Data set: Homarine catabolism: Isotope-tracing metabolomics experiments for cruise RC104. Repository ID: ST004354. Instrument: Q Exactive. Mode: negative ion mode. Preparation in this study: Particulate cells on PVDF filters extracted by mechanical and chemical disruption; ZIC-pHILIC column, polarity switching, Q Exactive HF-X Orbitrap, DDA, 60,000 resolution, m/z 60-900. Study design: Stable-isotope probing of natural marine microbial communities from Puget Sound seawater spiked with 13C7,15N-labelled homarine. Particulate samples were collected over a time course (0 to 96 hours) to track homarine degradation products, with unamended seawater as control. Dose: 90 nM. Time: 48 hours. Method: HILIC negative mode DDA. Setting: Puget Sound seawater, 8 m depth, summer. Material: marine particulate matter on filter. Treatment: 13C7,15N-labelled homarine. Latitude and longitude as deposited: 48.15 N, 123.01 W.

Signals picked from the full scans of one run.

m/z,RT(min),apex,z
96.9762,14.77,1.5e6,-
97.0469,14.77,3.0e5,-
214.0812,14.77,2.7e5,-
194.2257,14.77,2.3e5,-
106.0397,14.79,2.3e6,-
217.8970,14.79,2.7e5,-
123.7056,14.79,1.4e5,-
96.9416,14.81,1.2e6,-
174.9365,14.81,2.7e5,-
61.0005,14.82,6.4e5,-
218.8936,14.82,2.3e5,-
96.7126,14.83,1.8e6,-
75.0074,14.83,1.5e5,-
98.9631,14.85,5.4e6,-
96.9764,14.86,1.2e6,-
61.0362,14.86,2.4e5,-
96.9437,14.87,5.8e5,-
61.9870,14.94,3.2e6,-
61.0169,14.94,4.3e5,-
96.9089,14.94,3.3e5,-
61.1153,14.94,2.1e5,-
96.9767,14.96,6.0e5,-
218.8940,14.96,1.4e5,-
106.0398,15.00,3.0e6,-
83.0238,15.00,1.0e6,-
109.0394,15.00,7.9e5,-
91.0288,15.00,4.9e5,-
68.0129,15.00,3.7e5,-
138.9365,15.00,3.3e5,-
65.0132,15.00,3.3e5,-
92.0241,15.00,3.3e5,-
145.0509,15.00,2.7e5,-
132.0556,15.00,2.7e5,-
136.0505,15.00,2.6e5,-
82.0285,15.00,2.4e5,-
82.0398,15.00,2.1e5,-
150.0662,15.00,1.7e5,-
110.0347,15.00,1.5e5,-
95.0239,15.00,1.3e5,-
213.0742,15.05,2.2e5,-
61.0362,15.05,1.6e5,-
96.9413,15.08,3.8e5,-
98.9641,15.10,1.4e6,-
103.9976,15.10,9.0e5,-
96.7128,15.10,3.1e5,-
145.0508,15.10,1.3e5,-
96.9765,15.12,2.6e5,-
88.9867,15.17,2.0e5,-
61.1150,15.22,1.6e5,-
132.0555,15.39,3.0e5,-
145.0508,15.39,1.8e5,-
214.0809,15.49,1.3e5,-
61.9870,15.55,1.3e6,-
145.0509,15.67,1.7e5,-
131.0351,15.70,1.3e5,-
61.9870,15.95,1.2e6,-
214.0809,16.18,1.3e5,-
98.9655,16.21,4.8e5,-
61.9870,16.30,1.2e6,-
194.9267,16.32,1.7e5,-
214.0805,16.32,1.3e5,-
145.0508,16.56,1.4e5,-
76.9900,16.61,2.1e5,-
214.0810,16.68,1.4e5,-
61.9870,16.70,1.0e6,-
61.9870,16.80,1.0e6,-
116.9272,16.89,2.4e5,-
145.0508,16.95,2.1e5,-
132.0555,17.06,3.7e5,-
92.0241,17.06,2.3e5,-
82.0285,17.06,1.8e5,-
81.0445,17.08,2.2e5,-
148.0505,17.10,1.8e5,1
61.9870,17.19,1.1e6,-
65.0132,17.19,1.5e5,-
61.0004,17.19,1.3e5,-
145.0508,17.21,2.8e5,-
68.0128,17.21,1.8e5,-
131.0351,17.23,1.4e5,-
214.0805,17.54,1.3e5,-
145.0508,17.66,1.2e5,-
214.0808,17.71,1.3e5,-
61.9870,17.80,9.6e5,-
145.0508,17.88,1.4e5,-
61.9870,17.93,9.1e5,-
76.9900,17.99,2.2e5,-
145.0508,18.22,1.6e5,-
61.9953,18.37,1.5e6,-
68.0128,18.39,1.5e5,-
61.9870,18.46,9.0e5,-
94.9917,18.51,3.0e5,-
132.0555,18.55,4.0e5,-
145.0508,18.55,2.4e5,1
148.0505,18.55,2.4e5,1
122.0347,18.55,2.2e5,-
107.0237,18.55,1.4e5,-
130.0398,18.55,1.4e5,-
131.0351,18.55,1.3e5,-
61.9953,18.68,1.5e6,-
214.0810,18.82,1.3e5,-
61.9870,18.91,8.4e5,-
214.0802,18.93,1.5e5,-
214.0807,19.09,1.3e5,-
145.0508,19.11,1.7e5,-
98.9655,19.16,1.6e5,-
145.0508,19.24,1.4e5,-
214.0807,19.33,1.3e5,-
61.9870,19.37,8.8e5,-
214.0802,19.37,1.4e5,-
61.9951,19.39,1.8e6,-
61.0005,19.39,1.5e5,-
98.9655,19.57,1.7e5,-
91.0288,19.65,4.6e5,-
145.0508,19.65,2.9e5,-
131.0351,19.65,1.7e5,-
118.0398,19.65,1.4e5,-
61.9870,19.68,8.5e5,-
61.9870,19.82,8.3e5,-
148.9607,19.82,2.5e5,-
96.9587,19.95,2.2e6,-
118.9407,19.95,1.4e5,-
98.9655,19.97,1.7e5,-
145.0508,20.06,2.1e5,-
190.9740,20.11,1.4e5,-
132.9831,20.13,4.7e5,-
61.9870,20.15,8.5e5,-
214.0805,20.19,1.3e5,-
131.0351,20.34,1.4e5,-
96.9587,20.38,3.5e5,-
105.0445,20.47,1.8e5,1
131.0351,20.47,1.4e5,-
98.9655,20.58,1.4e5,-
61.9870,20.74,7.7e5,-
214.0809,20.76,1.3e5,-
131.0351,20.79,1.3e5,-
83.0237,20.81,1.1e6,-
81.0445,20.81,2.5e5,-
61.9870,20.91,8.3e5,-
145.0508,21.10,2.8e5,-
61.9870,21.30,7.4e5,-
214.0807,21.46,1.3e5,-
61.9870,21.56,7.5e5,-
214.0808,21.56,1.2e5,-
134.9807,21.60,1.3e5,-
61.9870,21.80,7.4e5,-
61.0007,21.88,1.4e5,-
131.0351,21.91,1.6e5,-
61.9870,21.95,7.3e5,-
214.0808,21.95,1.3e5,-
61.9953,22.25,1.6e6,-
61.0005,22.27,1.3e5,-
96.9587,22.30,5.5e5,-
162.9590,22.30,3.4e5,-
61.9870,22.38,7.5e5,-
100.9843,22.66,7.4e5,-
122.9663,22.66,4.1e5,-
166.9564,22.66,1.9e5,-
96.9587,22.72,6.7e5,-
162.9590,22.75,1.9e5,-
61.0007,22.89,1.5e5,-
61.9870,22.94,8.0e5,-
90.9700,22.96,1.7e6,-
82.0285,22.96,3.4e5,-
75.9933,22.98,2.4e5,-
76.9900,23.00,2.8e5,-
94.9917,23.02,7.5e5,-
65.0132,23.06,5.1e5,-
74.9925,23.08,1.8e6,-
83.0237,23.10,1.9e6,-
68.0128,23.10,8.3e5,-
61.9953,23.19,2.1e6,-
156.9420,23.25,5.2e5,-
123.0186,23.27,2.6e5,-
180.9572,23.29,1.3e6,-
140.9644,23.29,1.2e6,1
137.0456,23.29,1.3e5,-
222.9142,23.31,3.5e5,-
61.0166,23.31,1.4e5,-
182.9547,23.33,1.8e5,-
248.9270,23.35,1.6e5,-
246.9294,23.37,8.8e5,-
173.0459,23.39,1.3e5,-
123.0187,23.40,3.3e5,-
378.8731,23.42,1.3e5,-
61.0004,23.44,4.5e5,-
61.1148,23.44,3.6e5,-
286.9222,23.44,3.2e5,-
181.9580,23.44,1.9e5,-
131.0351,23.47,4.3e5,-
247.9301,23.49,1.6e5,-
65.0132,23.51,1.7e6,-
95.0237,23.51,1.0e6,-
123.0186,23.51,4.0e5,-
262.9072,23.51,2.8e5,-
328.8789,23.51,1.9e5,-
122.0347,23.53,1.9e6,-
312.9014,23.53,4.1e5,-
61.0168,23.54,2.8e5,-
394.8506,23.54,1.3e5,-
159.0666,23.56,3.0e5,-
251.9188,23.58,1.3e5,-
524.8296,23.60,1.4e5,-
176.0456,23.61,1.9e5,-
144.0556,23.61,1.7e5,-
123.0187,23.66,5.3e5,-
149.0457,23.66,4.6e5,-
61.0360,23.66,1.7e5,-
352.8938,23.68,3.7e5,-
218.0677,23.68,1.2e5,-
117.0193,23.70,2.0e5,-
61.1150,23.73,5.1e5,-
61.0161,23.73,2.0e5,-
61.0006,23.76,5.0e5,-
250.9201,23.76,4.0e5,-
131.0351,23.77,4.0e5,-
344.8769,23.77,2.3e5,-
389.8701,23.80,3.9e5,-
410.8655,23.80,1.5e5,-
291.8950,23.82,2.7e5,-
357.3855,23.82,1.4e5,-
304.4032,23.82,1.3e5,-
217.0725,23.84,1.5e5,-
117.0194,23.86,2.5e5,-
397.8586,23.88,1.9e5,-
123.0187,23.91,7.5e5,-
61.1149,23.91,4.4e5,-
190.0726,23.91,1.4e5,-
174.0663,23.93,1.5e5,-
214.0812,23.95,1.8e5,-
122.0347,23.97,2.6e6,-
65.9972,23.97,1.3e6,-
100.9979,23.97,4.1e5,-
462.8488,23.97,3.4e5,-
311.8912,23.97,2.0e5,-
141.0658,23.97,1.4e5,-
171.0666,23.98,1.7e5,-
189.0409,24.00,1.7e5,-
134.0712,24.00,1.5e5,-
450.8410,24.00,1.4e5,-
203.0568,24.01,1.9e5,-
71.0123,24.01,1.4e5,-
696.7754,24.05,1.8e5,-
91.0207,24.05,1.3e5,-
417.8550,24.06,2.5e5,-
213.0736,24.06,1.9e5,-
117.0191,24.06,1.8e5,-
71.0125,24.06,1.5e5,-
141.0004,24.06,1.4e5,-
128.0453,24.06,1.3e5,-
789.4037,24.06,1.3e5,-
80.0003,24.10,1.3e5,-
61.0007,24.11,5.3e5,-
124.0392,24.11,1.5e5,-
101.0230,24.13,1.4e5,-
337.3894,24.14,1.4e5,-
65.9972,24.15,1.5e6,-
61.9882,24.15,1.3e5,-
136.0505,24.16,2.1e6,-
61.0171,24.16,1.8e5,-
168.0769,24.16,1.5e5,-
158.0350,24.18,1.8e5,-
348.8933,24.18,1.6e5,-
73.0282,24.18,1.3e5,-
123.0187,24.23,8.7e5,-
180.0769,24.23,1.9e5,-
166.0248,24.23,1.7e5,-
106.0158,24.23,1.6e5,-
655.2894,24.24,1.5e5,-
61.9953,24.26,4.6e6,-
261.9175,24.26,1.5e5,-
489.8529,24.26,1.3e5,-
685.7886,24.29,2.0e5,-
288.8955,24.29,1.3e5,-
65.9972,24.30,1.1e6,-
117.0194,24.30,2.1e5,-
560.8163,24.30,1.8e5,-
410.3679,24.30,1.3e5,-
61.0168,24.32,2.6e5,-
123.0187,24.33,8.2e5,-
90.0183,24.33,1.4e5,-
207.0517,24.33,1.3e5,-
100.9979,24.34,5.1e5,-
683.8150,24.34,1.3e5,-
640.7794,24.35,1.6e5,-
190.0614,24.37,1.6e5,-
176.0568,24.37,1.3e5,-
495.8334,24.38,2.6e5,-
450.8409,24.38,1.8e5,-
201.0775,24.38,1.6e5,-
683.7739,24.38,1.5e5,-
126.0378,24.38,1.3e5,-
61.0005,24.40,4.1e5,-
137.0538,24.40,1.6e5,-
166.0248,24.40,1.5e5,-
165.0295,24.40,1.3e5,-
390.3713,24.42,1.7e5,-
141.0004,24.42,1.3e5,-
112.0503,24.44,1.6e5,-
311.9062,24.44,1.5e5,-
311.8914,24.45,1.5e5,-
736.7964,24.47,1.7e5,-
65.9972,24.48,1.5e6,-
82.9999,24.48,2.0e5,-
866.7138,24.48,1.6e5,-
545.8183,24.48,1.5e5,-
149.0539,24.48,1.3e5,-
305.9195,24.50,1.5e5,-
213.0737,24.51,2.6e5,-
683.7735,24.51,1.9e5,3
758.7778,24.51,1.5e5,-
633.2940,24.52,2.0e5,-
124.0391,24.52,1.7e5,-
94.0397,24.52,1.7e5,-
580.8124,24.54,1.9e5,-
65.9972,24.56,1.4e6,-
877.7065,24.56,3.0e5,-
719.7637,24.56,2.8e5,-
214.0790,24.56,1.4e5,-
754.4168,24.56,1.3e5,-
144.0290,24.56,1.3e5,-
772.2441,24.58,1.8e5,-
780.7605,24.58,1.7e5,-
633.7948,24.58,1.6e5,-
450.8409,24.58,1.4e5,-
315.9018,24.58,1.4e5,-
802.7434,24.59,3.8e5,-
844.7197,24.59,3.3e5,-
183.9831,24.59,2.9e5,-
546.8500,24.59,2.0e5,-
716.7873,24.59,2.0e5,-
621.8143,24.61,5.2e5,-
897.7032,24.61,2.1e5,-
886.7244,24.61,1.7e5,-
302.8903,24.61,1.4e5,-
632.8059,24.62,2.9e5,-
710.1158,24.62,1.5e5,-
739.7598,24.62,1.3e5,-
811.7604,24.62,1.3e5,-
665.7786,24.64,1.8e6,1
526.8280,24.64,9.0e5,-
791.7378,24.64,5.7e5,-
683.4390,24.64,4.7e5,-
61.0007,24.64,4.5e5,-
674.7957,24.64,3.1e5,-
504.8592,24.64,1.9e5,-
61.0167,24.64,1.8e5,-
621.7952,24.64,1.5e5,-
144.0556,24.64,1.5e5,-
76.9867,24.65,5.2e6,-
719.2620,24.65,2.5e5,-
838.0554,24.65,2.0e5,-
125.9796,24.65,1.7e5,-
860.0455,24.65,1.7e5,-
80.0003,24.65,1.6e5,-
65.0132,24.67,3.2e6,-
65.9972,24.67,1.5e6,-
760.7508,24.67,4.1e5,-
109.0030,24.67,2.4e5,-
336.8946,24.68,5.4e5,-
864.7170,24.68,1.8e5,-
101.0231,24.68,1.6e5,-
792.2405,24.68,1.3e5,-
613.7992,24.70,5.6e5,-
707.7691,24.70,3.1e5,-
377.9018,24.70,2.4e5,-
390.3784,24.70,1.4e5,-
613.2977,24.71,3.5e5,-
772.7441,24.71,2.0e5,-
579.8101,24.72,1.3e6,-
312.9141,24.72,1.1e6,-
601.8058,24.72,5.2e5,-
161.9751,24.72,4.4e5,-
495.8418,24.72,4.2e5,-
732.0911,24.72,2.9e5,-
789.4033,24.72,2.7e5,-
213.0738,24.72,2.0e5,-
727.7785,24.72,1.7e5,-
548.8286,24.72,1.6e5,-
648.1175,24.72,1.4e5,-
559.8138,24.74,2.2e6,-
738.7561,24.74,1.1e6,-
654.7879,24.74,7.8e5,-
271.9376,24.74,6.8e5,-
526.8409,24.74,5.5e5,-
311.9300,24.74,4.6e5,-
749.7605,24.74,2.4e5,-
245.9580,24.74,1.6e5,-
527.3298,24.74,1.5e5,-
747.7873,24.75,1.5e5,-
754.0816,24.76,3.8e5,-
560.3156,24.76,3.5e5,-
724.7736,24.76,1.7e5,-
489.8528,24.76,1.7e5,-
61.1153,24.76,1.3e5,-
739.2587,24.79,1.8e5,-
455.8474,24.79,1.6e5,-
119.0350,24.79,1.6e5,-
171.0667,24.79,1.4e5,-
65.9972,24.81,1.4e6,-
685.7739,24.82,1.2e6,-
705.7963,24.82,2.0e5,-
450.8411,24.82,1.4e5,-
822.7526,24.82,1.3e5,-
579.8232,24.83,4.4e5,-
767.4132,24.83,3.0e5,-
724.0847,24.83,2.2e5,-
574.8191,24.83,1.4e5,-
610.8232,24.85,3.4e5,-
322.3932,24.85,2.1e5,-
416.8990,24.86,1.3e5,-
100.9979,24.95,6.6e5,-
